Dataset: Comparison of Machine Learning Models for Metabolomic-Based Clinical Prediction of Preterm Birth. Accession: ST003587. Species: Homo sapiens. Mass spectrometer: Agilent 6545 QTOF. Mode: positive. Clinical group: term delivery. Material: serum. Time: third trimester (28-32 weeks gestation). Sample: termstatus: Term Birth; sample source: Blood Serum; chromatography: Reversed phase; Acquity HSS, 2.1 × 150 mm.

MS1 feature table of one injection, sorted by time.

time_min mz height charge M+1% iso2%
12.05 326.162 5.4e2 - - -
12.06 485.110 3.4e2 - - -
12.10 101.070 3.3e2 - - -
12.12 247.166 4.3e2 - - -
12.16 230.248 3.6e2 - - -
12.16 365.135 4.0e2 - - -
12.18 105.953 8.8e2 - - -
12.18 254.247 4.1e2 - - -
12.18 240.232 3.2e2 - - -
12.20 385.166 1.6e3 1 23 -
12.20 121.966 8.4e2 - - -
12.20 329.247 7.2e2 - - -
12.20 373.210 7.2e2 - - -
12.20 145.985 4.8e2 - - -
12.21 441.202 5.4e2 - - -
12.22 387.162 5.1e2 - - -
12.23 333.276 3.4e2 - - -
12.23 123.092 1.5e3 - - -
12.23 78.999 3.3e2 - - -
12.24 314.268 6.0e2 - - -
12.24 157.083 3.5e2 - - -
12.25 352.177 1.5e3 1 28 43
12.25 311.149 7.6e2 - - -
12.28 123.964 4.5e2 - - -
12.28 254.247 4.1e2 - - -
12.29 140.068 3.4e2 - - -
12.29 130.159 4.4e2 - - -
12.31 134.118 1.1e3 - - -
12.33 100.956 5.2e2 - - -
12.34 69.994 3.7e2 - - -
12.34 460.268 6.4e2 - - -
12.35 520.580 5.7e2 - - -
12.35 180.138 4.2e2 - - -
12.36 305.247 1.1e3 - - -
12.36 349.210 6.9e2 - - -
12.36 429.154 6.0e2 - - -
12.37 365.159 3.5e2 - - -
12.37 140.068 4.7e2 - - -
12.39 140.995 7.5e2 - - -
12.39 381.203 4.4e2 - - -
12.40 508.580 5.1e2 - - -
12.40 99.968 4.9e2 - - -
12.40 98.961 1.1e3 - - -
12.42 116.971 1.4e3 - - -
12.42 101.070 3.3e2 - - -
12.42 114.956 4.5e2 - - -
12.43 282.279 4.6e2 - - -
12.43 243.884 4.1e2 - - -
12.44 186.981 1.5e3 - - -
12.44 75.945 4.7e2 - - -
12.45 145.954 9.7e2 - - -
12.45 139.987 8.6e2 - - -
12.45 118.967 4.8e2 - - -
12.45 569.569 3.6e2 - - -
12.48 341.159 5.9e2 - - -
12.48 376.318 5.0e2 - - -
12.48 140.068 1.1e3 - - -
12.48 727.273 8.7e2 1 38 -
12.48 274.273 6.6e2 - - -
12.48 407.149 3.9e2 - - -
12.49 568.565 6.1e2 - - -
12.49 489.353 4.9e2 - - -
12.49 266.172 4.9e2 - - -
12.49 393.197 4.3e2 - - -
12.49 325.210 3.5e2 - - -
12.49 535.395 1.1e3 - - -
12.49 90.976 7.8e2 - - -
12.49 437.192 7.0e2 - - -
12.49 463.338 6.3e2 - - -
12.49 281.247 4.6e2 - - -
12.49 557.377 4.0e2 - - -
12.49 353.265 3.8e2 - - -
12.50 340.165 7.2e2 - - -
12.50 531.362 4.1e2 - - -
12.50 487.338 3.9e2 - - -
12.51 509.380 9.7e2 1 29 -
12.51 405.153 9.3e2 - - -
12.51 365.135 4.0e2 - - -
12.52 524.602 6.0e2 - - -
12.54 460.268 5.5e2 - - -
12.54 203.931 3.5e2 - - -
12.55 566.622 3.8e2 - - -
12.55 381.201 4.3e2 - - -
12.56 142.991 3.3e2 - - -
12.57 143.959 2.1e3 - - -
12.58 93.956 3.5e2 - - -
12.59 100.956 4.3e2 - - -
12.59 114.956 4.0e2 - - -
12.60 180.138 4.1e2 - - -
12.63 75.945 4.8e2 - - -
12.63 350.212 3.9e2 - - -
12.63 80.940 3.7e2 - - -
12.64 548.611 4.1e2 - - -
12.66 118.967 3.9e2 - - -
12.67 243.884 4.9e2 - - -
12.69 294.938 3.8e2 - - -
12.70 123.964 3.4e2 - - -
12.73 536.611 4.5e2 - - -
12.74 363.181 5.7e2 - - -
12.76 145.985 4.0e2 - - -
